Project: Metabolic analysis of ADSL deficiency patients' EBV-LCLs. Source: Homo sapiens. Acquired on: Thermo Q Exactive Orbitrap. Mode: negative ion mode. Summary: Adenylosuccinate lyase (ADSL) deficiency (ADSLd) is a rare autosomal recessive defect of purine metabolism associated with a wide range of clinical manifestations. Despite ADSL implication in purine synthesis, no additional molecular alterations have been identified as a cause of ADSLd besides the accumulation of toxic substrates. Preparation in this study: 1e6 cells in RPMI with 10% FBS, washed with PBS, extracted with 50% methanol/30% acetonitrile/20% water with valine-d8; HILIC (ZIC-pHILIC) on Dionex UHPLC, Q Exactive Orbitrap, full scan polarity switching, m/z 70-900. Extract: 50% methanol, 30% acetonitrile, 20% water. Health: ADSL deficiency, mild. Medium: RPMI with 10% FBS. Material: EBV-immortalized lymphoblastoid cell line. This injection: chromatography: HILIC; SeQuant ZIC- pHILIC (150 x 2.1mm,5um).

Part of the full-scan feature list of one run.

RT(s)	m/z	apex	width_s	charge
206	244.906	8.0e4	45	-
206	160.849	6.0e4	23	-
207	89.034	3.1e5	19	-
207	114.936	1.6e5	25	-
207	179.056	7.5e4	6	-
207	290.030	7.1e4	67	-
208	84.009	7.1e5	5	-
208	89.033	5.7e5	19	-
208	94.030	1.3e5	41	-
208	180.067	8.7e4	16	-
208	154.943	6.0e4	9	-
210	112.052	6.5e5	11	-
210	89.001	1.5e5	10	-
210	183.139	6.1e4	30	-
211	129.092	7.3e5	65	-
211	221.150	9.3e4	20	-
211	126.056	7.2e4	19	-
211	237.177	5.8e4	6	-
211	269.103	5.4e4	9	-
211	256.086	5.3e4	18	-
212	89.048	1.4e5	15	-
212	71.014	1.2e5	44	-
212	337.907	7.7e4	18	-
212	211.098	5.4e4	18	-
213	235.954	3.8e5	21	-
213	89.002	1.8e5	28	-
213	170.102	8.3e4	23	-
215	89.016	3.8e5	10	-
215	125.900	2.1e5	9	-
215	313.931	1.3e5	19	-
215	139.976	7.0e4	8	-
215	160.949	5.3e4	15	-
216	283.079	8.8e4	18	-
216	89.036	6.7e4	8	-
216	89.041	6.5e4	18	-
216	164.058	5.7e4	10	-
216	148.040	5.4e4	11	-
217	211.057	5.5e4	13	-
218	115.040	5.3e5	98	-
218	76.970	2.8e5	10	-
